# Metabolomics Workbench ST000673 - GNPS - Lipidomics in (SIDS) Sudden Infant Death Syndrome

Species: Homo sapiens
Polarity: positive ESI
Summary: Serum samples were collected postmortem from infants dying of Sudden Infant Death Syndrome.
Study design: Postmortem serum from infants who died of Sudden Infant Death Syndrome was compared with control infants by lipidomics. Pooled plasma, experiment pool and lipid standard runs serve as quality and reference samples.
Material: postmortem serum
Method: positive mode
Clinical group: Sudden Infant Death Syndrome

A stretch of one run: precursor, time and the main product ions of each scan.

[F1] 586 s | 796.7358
strong (>30%): 74.099 184.072 495.429 496.432 497.442 498.450 522.454 523.461 524.462 549.474 577.497 578.519 579.516
medium (5-30%): 494.428 499.462 525.465 539.407 550.485

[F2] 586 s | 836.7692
strong (>30%): 88.114 836.763
medium (5-30%): 549.482 577.518
weak (<5%): 551.500 575.501

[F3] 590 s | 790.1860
strong (>30%): 184.071 491.409 493.449 517.427 549.488 551.485 573.482 605.539 605.561
medium (5-30%): 205.164 233.180 339.287 517.415 545.444 547.479 551.523 773.637 773.675

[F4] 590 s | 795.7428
strong (>30%): 495.434 496.442 497.446 498.449 520.443 521.445 522.449 549.477 576.502 577.508 578.512
medium (5-30%): 494.427 519.440 523.462 548.474 550.480 575.502 778.690

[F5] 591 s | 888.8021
strong (>30%): 88.113 888.794
medium (5-30%): 575.501 601.518
weak (<5%): 577.515 603.534 871.737

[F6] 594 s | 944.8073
strong (>30%): 623.502
medium (5-30%): 203.180 269.227 287.237 337.274 599.502 625.517 647.503 927.742

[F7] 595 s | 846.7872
strong (>30%): 547.469 548.475 549.478 600.506 601.509 829.718
medium (5-30%): 545.456 546.460 550.490 551.494 572.476 573.480 574.491 575.494 599.503 602.521 603.524 811.707

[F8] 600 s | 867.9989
strong (>30%): 88.113 116.144
medium (5-30%): 89.116 117.148 563.789 564.806 578.523 579.506 579.532 580.532 606.547 608.541 608.574
weak (<5%): 594.506 611.880 612.878

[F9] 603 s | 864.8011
strong (>30%): 88.114 864.794
medium (5-30%): 551.501 577.516
weak (<5%): 605.550

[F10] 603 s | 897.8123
strong (>30%): 576.508 597.488 598.491 599.503 600.506 601.520 602.522 880.745
medium (5-30%): 261.222 574.492 575.503 623.504 624.506 626.523 652.538 862.737
weak (<5%): 573.488 604.538

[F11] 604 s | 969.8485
strong (>30%): 969.855
medium (5-30%): 88.115 102.129 116.144 825.685 826.695
weak (<5%): 89.116 103.133 117.145 166.085 952.814 952.854

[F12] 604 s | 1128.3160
strong (>30%): 1128.315
medium (5-30%): 355.069 429.089
weak (<5%): 207.032 221.084 281.050 295.105 341.021 369.126 415.035 503.105 577.125 651.144 1111.250 1111.291

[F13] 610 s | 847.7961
strong (>30%): 548.475 549.488 550.490 551.502 552.505 573.487 574.490 576.506 830.730
medium (5-30%): 546.458 547.472 575.502 578.521 601.518 602.522 603.534 604.538 812.723

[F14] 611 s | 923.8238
strong (>30%): 575.504 576.507 601.519 602.523 624.506 626.522 650.523 906.764
medium (5-30%): 287.238 313.262 339.289 578.522 600.506 603.535 604.539 623.505 625.519 649.519

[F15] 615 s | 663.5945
strong (>30%): 369.353 370.353 663.585
medium (5-30%): 365.318 366.323 367.338 368.340 495.270 551.321 562.404 607.380
weak (<5%): 149.130 247.247 576.401 576.423

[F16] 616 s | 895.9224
strong (>30%): 88.113 116.143
medium (5-30%): 89.116 117.147 598.593 808.586 827.697
weak (<5%): 580.520

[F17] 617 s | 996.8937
strong (>30%): 996.884
medium (5-30%): 88.113 116.143
weak (<5%): 89.115 102.126 822.773 823.755 853.736

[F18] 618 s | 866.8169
strong (>30%): 866.808
medium (5-30%): 88.113
weak (<5%): 524.481 551.507 577.492 578.512 579.536

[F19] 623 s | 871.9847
strong (>30%): 574.496 576.486 598.505 784.578 854.723
medium (5-30%): 184.075 552.497 572.561 572.607 573.486 575.497 576.525 598.597 599.529 600.507 601.533 783.581 854.844

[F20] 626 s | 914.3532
strong (>30%): 609.866 610.872 611.878 612.886
medium (5-30%): 592.537 608.859 613.891 895.867 896.872

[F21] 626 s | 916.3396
strong (>30%): 611.879 612.885 916.339
medium (5-30%): 613.892
weak (<5%): 610.872 614.896

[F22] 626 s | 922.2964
strong (>30%): 922.300
weak (<5%): 102.128 575.494 577.521 601.517 612.877 613.874 613.891 614.910 615.893 616.903 617.899 625.503 625.529 633.862 649.515 905.736 905.773

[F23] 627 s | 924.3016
strong (>30%): 577.518 579.534 603.535 651.530 907.777 924.310
medium (5-30%): 313.260 623.503 625.517 627.534
weak (<5%): 311.236 339.290

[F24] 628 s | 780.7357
strong (>30%): 481.463 507.475 563.541 780.742
medium (5-30%): 495.442 509.497 521.460 535.511 537.521 745.621 763.722
weak (<5%): 523.483 721.482

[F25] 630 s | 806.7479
strong (>30%): 507.479 509.493 533.489 561.520 589.550 806.740
medium (5-30%): 184.073 369.353 519.431 521.471 535.492 547.473 563.539 753.813 789.719 789.750
weak (<5%): 519.457 771.793

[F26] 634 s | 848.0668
strong (>30%): 548.476 548.507 549.485 550.523 551.502 573.492 574.580 575.513 576.540 588.541 604.571 760.566 830.756 830.853
medium (5-30%): 547.495 574.484 577.523 830.809

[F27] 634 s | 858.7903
strong (>30%): 561.526 563.538 858.781
medium (5-30%): 559.509 573.489 585.525 599.500 841.763
weak (<5%): 509.490 575.506 587.541 601.507 823.755

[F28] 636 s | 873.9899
strong (>30%): 575.503 576.516 600.509 786.604 856.760
medium (5-30%): 573.501 574.489 574.519 574.588 575.538 577.517 578.525 591.537 599.502 600.601 601.523 602.518 856.826

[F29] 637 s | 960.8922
strong (>30%): 960.888
medium (5-30%): 88.113 102.129
weak (<5%): 74.098 925.786 943.786 943.818

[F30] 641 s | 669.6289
strong (>30%): 370.354 371.358 372.362 669.627
medium (5-30%): 369.351

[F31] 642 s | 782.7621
strong (>30%): 184.072 509.492 565.553 765.728 782.750
medium (5-30%): 481.462 495.435 523.475 537.513
weak (<5%): 723.497

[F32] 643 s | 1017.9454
strong (>30%): 369.350 1017.934
medium (5-30%): 957.717
weak (<5%): 102.128 649.592 718.652 737.690 744.653 857.775 883.768 957.749 959.778 959.818

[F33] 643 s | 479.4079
strong (>30%): 88.113
medium (5-30%): 89.116

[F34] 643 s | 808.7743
strong (>30%): 509.496 535.515 537.521 563.540 591.574 791.754 808.773
medium (5-30%): 184.072 369.348 507.459 521.444 523.462 537.499 549.487 551.492 565.531 748.539 748.570

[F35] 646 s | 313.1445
strong (>30%): 91.056 149.024 205.083
medium (5-30%): 88.113 239.072

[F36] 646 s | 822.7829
strong (>30%): 523.507 549.524 822.780
medium (5-30%): 537.521 551.535 563.502 563.539 577.532 735.565 805.767
weak (<5%): 535.498

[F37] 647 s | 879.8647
strong (>30%): 577.516 578.520 579.531 580.534 605.547 606.551
medium (5-30%): 862.792
weak (<5%): 876.997

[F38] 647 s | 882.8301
strong (>30%): 882.827
medium (5-30%): 578.523 579.526 580.531 581.535 582.543 583.546 607.556 608.560 609.561
weak (<5%): 552.500 553.509 577.515 605.551 606.556 865.800

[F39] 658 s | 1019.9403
strong (>30%): 369.352 937.813 1019.948
medium (5-30%): 885.798
weak (<5%): 102.129 130.157 913.809 961.806

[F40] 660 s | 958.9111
strong (>30%): 603.534 657.580 659.596 661.612 685.612
medium (5-30%): 575.502 577.518 601.517 605.549 631.565 633.582 687.626 941.851
weak (<5%): 629.548

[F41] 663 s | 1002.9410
strong (>30%): 1002.938
medium (5-30%): 88.114
weak (<5%): 88.072 943.800 984.981

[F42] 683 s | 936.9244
strong (>30%): 551.504 579.531 635.593 663.627
medium (5-30%): 88.112 537.488 565.516 607.565 649.611 677.643
weak (<5%): 578.509 691.657

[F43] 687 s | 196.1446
strong (>30%): 113.951 154.977
medium (5-30%): 69.962 71.941 112.051 154.097 196.143
weak (<5%): 131.962

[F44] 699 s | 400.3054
strong (>30%): 88.113
medium (5-30%): 271.154 383.283

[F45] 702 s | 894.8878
strong (>30%): 593.586 621.619 894.883
medium (5-30%): 551.499 607.569 649.650 829.664 859.711 877.851

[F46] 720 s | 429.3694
strong (>30%): 429.372
medium (5-30%): 165.090 383.333
weak (<5%): 88.113 102.130 149.095 163.111 175.111 177.090 191.106 201.124 205.121 219.136 233.152 261.185 289.221 401.340 411.360

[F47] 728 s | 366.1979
strong (>30%): 88.113 279.093 366.199
medium (5-30%): 201.044
weak (<5%): 223.111 331.247

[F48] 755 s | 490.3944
strong (>30%): 100.113 490.388
medium (5-30%): 88.113
weak (<5%): 83.087 149.023 391.287 455.335 473.299

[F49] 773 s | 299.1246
strong (>30%): 130.938 187.001 243.063 299.126
medium (5-30%): 88.113 96.951 153.013 281.245
weak (<5%): 102.129 198.112 212.139

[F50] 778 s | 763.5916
strong (>30%): 616.177 763.599
medium (5-30%): 184.073
weak (<5%): 185.076

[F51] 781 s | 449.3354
strong (>30%): 59.063
medium (5-30%): 88.113
weak (<5%): 414.298

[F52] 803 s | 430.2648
strong (>30%): 88.113 102.128
medium (5-30%): 165.090 384.337 413.316

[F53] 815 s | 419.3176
strong (>30%): 149.023 419.317
medium (5-30%): 71.088 85.103 88.114 127.148 275.165 293.175 336.155
weak (<5%): 57.073 89.117 167.034 318.183 384.311 384.331 402.347

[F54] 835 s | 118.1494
strong (>30%): 86.098 118.150
medium (5-30%): 58.068 72.083 75.101 76.104 101.120
weak (<5%): 59.073 74.062 74.098 100.113

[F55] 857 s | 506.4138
strong (>30%): 116.144
medium (5-30%): 88.113

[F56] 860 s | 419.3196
strong (>30%): 149.023 419.315
medium (5-30%): 71.087 85.102 127.149 275.167 293.177 384.318 402.345
weak (<5%): 57.072 88.114 167.035 336.195 384.335

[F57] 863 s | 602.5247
strong (>30%): 88.113
medium (5-30%): 416.259 417.262 585.440

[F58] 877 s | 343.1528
strong (>30%): 88.114 105.033 163.075 238.974 256.164
medium (5-30%): 59.064 84.083 102.127 127.089 214.151 240.230 261.112 264.956 282.976 302.147 326.168 326.205 326.306

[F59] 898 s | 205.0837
strong (>30%): 122.942 127.957 128.957 163.968 169.967 170.967 186.994 187.993
medium (5-30%): 63.931 78.954 118.087 119.978 124.082 170.088 170.119 188.096 188.125 205.084

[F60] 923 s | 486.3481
strong (>30%): 88.113 486.352
weak (<5%): 102.127 116.142 269.105 399.249 469.308
